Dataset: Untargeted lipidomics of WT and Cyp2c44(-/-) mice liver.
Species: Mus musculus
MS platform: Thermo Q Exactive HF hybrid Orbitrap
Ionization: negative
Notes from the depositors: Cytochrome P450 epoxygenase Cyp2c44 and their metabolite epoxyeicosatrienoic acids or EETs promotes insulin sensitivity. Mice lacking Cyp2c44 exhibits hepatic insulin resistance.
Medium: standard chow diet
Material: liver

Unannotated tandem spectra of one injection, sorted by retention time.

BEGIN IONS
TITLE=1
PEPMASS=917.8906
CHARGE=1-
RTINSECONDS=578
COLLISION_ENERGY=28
917.9012 999
899.8815 704
255.2331 319
883.8865 298
858.6972 238
395.3885 120
900.8822 119
367.3594 94
857.8652 90
300.9834 83
300.9413 73
871.8746 63
839.8593 60
843.8466 58
283.2647 57
859.8665 46
884.8850 43
73.0289 36
END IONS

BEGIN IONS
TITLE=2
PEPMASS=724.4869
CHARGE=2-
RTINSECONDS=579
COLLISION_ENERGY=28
279.2333 999
281.2489 386
724.4875 318
280.2367 140
152.9961 130
415.2259 83
282.2522 58
END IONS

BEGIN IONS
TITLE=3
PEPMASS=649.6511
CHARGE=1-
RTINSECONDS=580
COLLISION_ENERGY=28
649.6455 999
392.3917 321
393.3943 145
59.0140 144
603.6428 102
212.7744 96
349.3474 88
300.9669 59
366.3752 52
237.2230 50
367.3622 46
350.3506 44
618.6156 41
239.2383 40
602.6298 32
408.3826 31
619.6279 31
238.2241 31
73.0289 29
526.0507 21
219.1513 20
120.9069 20
END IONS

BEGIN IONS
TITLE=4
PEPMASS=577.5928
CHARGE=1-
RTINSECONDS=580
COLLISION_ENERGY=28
577.5937 999
300.9624 64
98.9742 16
217.8596 13
END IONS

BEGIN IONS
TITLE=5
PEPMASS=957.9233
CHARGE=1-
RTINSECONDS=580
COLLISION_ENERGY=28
957.9260 999
899.8826 327
300.9590 83
939.9086 71
900.8896 56
883.8901 30
897.9081 27
465.4713 26
304.7731 25
443.9587 22
598.6358 22
140.1015 21
154.8949 19
END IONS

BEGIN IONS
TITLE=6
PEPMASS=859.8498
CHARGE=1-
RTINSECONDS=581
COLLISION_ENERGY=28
859.8487 999
799.6703 758
78.9587 461
168.0433 458
800.6774 187
300.9698 143
813.8466 52
82.8952 31
196.8999 31
209.1637 30
END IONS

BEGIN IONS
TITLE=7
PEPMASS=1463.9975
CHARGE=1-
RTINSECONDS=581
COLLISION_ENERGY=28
279.2332 999
1463.9976 689
152.9961 376
295.2647 162
415.2262 110
280.2362 48
433.2363 42
END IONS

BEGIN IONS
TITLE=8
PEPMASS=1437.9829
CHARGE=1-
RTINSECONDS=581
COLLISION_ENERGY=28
279.2333 999
1437.9829 984
152.9961 548
267.2331 331
281.2490 224
269.2489 95
415.2263 88
241.2176 65
433.2361 48
280.2371 47
253.2180 44
END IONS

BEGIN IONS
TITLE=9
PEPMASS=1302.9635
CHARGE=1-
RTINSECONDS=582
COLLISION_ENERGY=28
1302.9626 999
255.2333 546
327.2337 269
283.2431 140
300.9688 32
152.9961 30
256.2361 28
992.7302 27
229.1960 26
END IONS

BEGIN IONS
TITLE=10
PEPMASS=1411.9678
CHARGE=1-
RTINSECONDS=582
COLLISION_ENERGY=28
279.2333 999
1411.9647 843
241.2175 647
152.9961 563
281.2488 343
377.2103 84
415.2264 76
395.2209 44
255.2328 43
280.2359 42
END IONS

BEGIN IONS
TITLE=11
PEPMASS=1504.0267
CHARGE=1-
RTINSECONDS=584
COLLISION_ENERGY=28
279.2332 999
1504.0283 719
307.2649 455
152.9961 426
415.2261 111
433.2356 61
723.4994 55
280.2369 49
END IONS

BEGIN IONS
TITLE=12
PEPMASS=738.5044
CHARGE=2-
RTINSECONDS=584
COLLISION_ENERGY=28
279.2332 999
281.2489 456
307.2652 409
738.5051 407
152.9961 189
280.2372 139
303.2336 118
309.2810 107
415.2254 97
255.2332 82
308.2678 68
282.2522 58
END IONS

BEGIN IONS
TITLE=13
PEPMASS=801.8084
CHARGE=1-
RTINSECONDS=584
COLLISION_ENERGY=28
801.8080 999
279.2338 487
742.5433 217
255.2337 180
215.2019 78
300.9513 32
404.9345 27
78.9587 26
80.9021 24
END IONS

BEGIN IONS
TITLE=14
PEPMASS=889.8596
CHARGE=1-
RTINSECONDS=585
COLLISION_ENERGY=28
843.8557 999
844.8549 222
300.9781 70
612.5778 59
759.9907 56
END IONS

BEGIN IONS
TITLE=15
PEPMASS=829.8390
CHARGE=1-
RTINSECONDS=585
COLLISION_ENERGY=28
829.8397 999
279.2339 220
770.5725 123
283.2665 114
300.9824 98
300.9401 53
281.2483 42
725.7998 34
214.9561 33
818.3173 30
129.9375 29
145.8530 28
360.2829 27
168.0431 27
260.2792 26
173.0571 26
315.8391 25
400.8601 25
109.1069 25
END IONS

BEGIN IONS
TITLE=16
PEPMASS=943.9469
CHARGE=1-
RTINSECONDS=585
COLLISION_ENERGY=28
943.9397 999
885.9028 358
925.9348 104
73.0287 91
886.9044 57
214.9623 52
883.8823 39
897.9406 35
926.9498 30
104.8906 23
73.0244 21
104.8830 21
857.8509 21
843.2552 20
370.3732 20
89.8686 19
395.8914 19
96.0460 17
END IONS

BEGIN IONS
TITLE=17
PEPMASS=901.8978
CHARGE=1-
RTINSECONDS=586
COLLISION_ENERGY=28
901.8963 999
300.9586 125
883.8767 43
855.8815 37
843.8631 31
572.7876 28
669.0289 26
END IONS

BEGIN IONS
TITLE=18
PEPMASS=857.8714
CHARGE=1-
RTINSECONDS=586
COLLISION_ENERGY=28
857.8684 999
797.6585 116
78.9587 71
168.0431 64
300.9742 47
798.6618 28
255.2324 26
537.9885 18
414.7250 16
298.9220 16
END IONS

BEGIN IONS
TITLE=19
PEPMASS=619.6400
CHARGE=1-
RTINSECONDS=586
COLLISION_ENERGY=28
619.6407 999
300.9462 32
300.9856 29
112.9942 12
END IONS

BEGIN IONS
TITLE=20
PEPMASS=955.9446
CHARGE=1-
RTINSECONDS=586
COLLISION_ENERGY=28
955.9429 999
911.9630 69
937.9237 38
216.1189 31
216.0977 26
664.8454 16
912.9514 15
90.8739 14
504.1560 13
148.0279 13
END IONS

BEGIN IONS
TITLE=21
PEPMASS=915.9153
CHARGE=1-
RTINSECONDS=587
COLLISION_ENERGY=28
915.9111 999
897.8951 74
300.9508 33
855.8524 23
300.9833 22
856.8759 16
661.6884 16
702.0513 15
116.0922 15
758.7833 14
78.9880 13
END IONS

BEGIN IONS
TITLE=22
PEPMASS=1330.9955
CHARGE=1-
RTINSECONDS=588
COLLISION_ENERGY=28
1330.9933 999
283.2678 427
327.2337 271
255.2340 74
300.9728 46
147.8873 37
152.9957 33
281.2490 29
229.1968 28
1020.7651 23
680.4611 19
284.2700 19
249.1867 18
END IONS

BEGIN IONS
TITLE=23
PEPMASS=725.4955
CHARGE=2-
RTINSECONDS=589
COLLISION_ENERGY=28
279.2332 999
281.2491 877
725.4955 317
152.9960 206
280.2354 170
255.2322 96
282.2517 95
283.2630 86
679.6783 81
415.2247 74
307.2642 69
678.6743 53
215.2951 48
279.2681 45
1169.7227 42
END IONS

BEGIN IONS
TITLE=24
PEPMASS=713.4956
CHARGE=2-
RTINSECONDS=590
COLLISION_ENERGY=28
281.2491 999
279.2335 488
255.2332 484
713.4960 387
152.9962 176
282.2521 134
280.2365 69
417.2402 54
256.2361 54
391.2279 53
1145.7363 50
415.2273 43
300.9644 40
END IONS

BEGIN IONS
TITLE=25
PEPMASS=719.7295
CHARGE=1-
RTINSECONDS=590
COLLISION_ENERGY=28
719.7306 999
300.9612 221
73.0288 125
673.7199 103
59.0141 101
279.2307 89
584.2209 78
170.8608 68
281.2494 65
572.4623 65
END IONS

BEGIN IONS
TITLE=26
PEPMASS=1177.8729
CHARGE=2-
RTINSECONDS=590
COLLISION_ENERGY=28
281.2489 999
279.2333 514
255.2332 414
713.4955 269
713.9965 232
282.2521 178
727.0045 172
726.5041 157
307.2650 131
714.4987 100
280.2364 86
727.5046 60
256.2364 60
415.2259 55
391.2275 50
283.2644 49
END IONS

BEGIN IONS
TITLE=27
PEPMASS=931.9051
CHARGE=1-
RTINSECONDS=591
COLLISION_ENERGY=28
885.9012 999
300.9829 385
817.5175 185
350.3609 179
901.6284 174
860.4225 167
886.9008 167
175.9628 161
END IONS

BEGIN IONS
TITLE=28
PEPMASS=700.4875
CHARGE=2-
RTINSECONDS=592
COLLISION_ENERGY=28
255.2334 999
281.2487 696
279.2334 502
700.4887 446
152.9962 170
300.9735 154
256.2357 144
391.2251 116
282.2527 89
280.2362 81
1119.7217 58
END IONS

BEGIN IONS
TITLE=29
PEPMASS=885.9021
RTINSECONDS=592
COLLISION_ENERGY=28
885.9026 999
283.2657 104
241.0126 62
303.2343 45
78.9587 24
419.2592 23
152.9959 19
217.2166 13
96.9702 10
300.9809 10
223.0020 10
214.2725 10
351.7007 9
580.5599 8
866.4942 8
866.6865 8
83.9980 8
END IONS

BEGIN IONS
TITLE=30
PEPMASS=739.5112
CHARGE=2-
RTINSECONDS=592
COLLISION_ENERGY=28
279.2335 999
739.5126 487
281.2494 377
300.9705 209
309.2816 208
152.9959 160
307.2651 151
280.2366 140
304.2368 80
311.2943 74
303.2333 68
415.2274 68
255.2319 65
283.2612 62
256.2359 59
282.2536 51
1199.7742 50
308.2672 40
END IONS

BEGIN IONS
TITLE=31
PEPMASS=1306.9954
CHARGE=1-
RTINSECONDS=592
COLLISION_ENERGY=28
1306.9941 999
303.2337 650
283.2647 555
259.2430 57
255.2336 52
304.2368 43
152.9956 31
96.9698 28
END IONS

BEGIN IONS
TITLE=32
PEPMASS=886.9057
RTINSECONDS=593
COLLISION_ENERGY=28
886.9066 999
241.0116 51
283.2646 46
303.2339 41
284.2688 31
152.9964 27
78.9587 22
223.0012 20
217.2203 19
707.7825 19
742.4637 18
379.9171 18
354.0723 14
84.0081 13
204.0400 13
END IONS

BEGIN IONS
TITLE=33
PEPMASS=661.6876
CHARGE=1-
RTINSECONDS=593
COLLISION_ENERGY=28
661.6869 999
300.9730 103
192.2341 21
73.1002 17
END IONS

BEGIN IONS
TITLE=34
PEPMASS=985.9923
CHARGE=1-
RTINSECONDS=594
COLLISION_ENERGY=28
985.9894 999
300.9529 88
939.9877 80
927.9493 56
925.9521 33
967.9753 28
858.6080 22
317.2468 21
END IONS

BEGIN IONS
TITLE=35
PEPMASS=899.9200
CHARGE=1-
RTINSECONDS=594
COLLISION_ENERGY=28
899.9156 999
300.9705 48
761.1258 45
490.5459 41
END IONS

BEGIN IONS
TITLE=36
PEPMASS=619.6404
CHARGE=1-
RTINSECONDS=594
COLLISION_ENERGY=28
619.6407 999
300.9625 77
216.0997 75
121.0353 68
129.8647 64
216.1190 64
533.7812 58
281.2179 55
526.3556 54
52.0650 49
94.1276 47
185.1265 47
END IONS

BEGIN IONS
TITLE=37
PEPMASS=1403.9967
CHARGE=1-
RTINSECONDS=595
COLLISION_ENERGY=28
255.2332 999
1403.9969 729
281.2490 457
152.9961 405
391.2265 136
409.2372 67
673.4822 53
256.2354 43
END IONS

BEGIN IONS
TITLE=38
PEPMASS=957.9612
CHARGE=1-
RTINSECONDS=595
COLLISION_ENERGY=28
957.9589 999
939.9526 96
300.9655 57
897.9053 27
143.8789 17
152.1686 16
940.9481 16
243.0059 15
181.8510 15
69.8779 13
129.0022 13
END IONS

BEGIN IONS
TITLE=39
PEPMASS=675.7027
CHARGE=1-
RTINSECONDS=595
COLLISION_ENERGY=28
675.7029 999
75.0782 34
217.2056 25
223.2426 23
553.9354 22
END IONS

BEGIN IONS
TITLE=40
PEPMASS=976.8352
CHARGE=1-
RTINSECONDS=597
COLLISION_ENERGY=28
327.2336 999
300.9844 195
283.2428 154
300.9447 144
79.0726 76
612.6201 76
END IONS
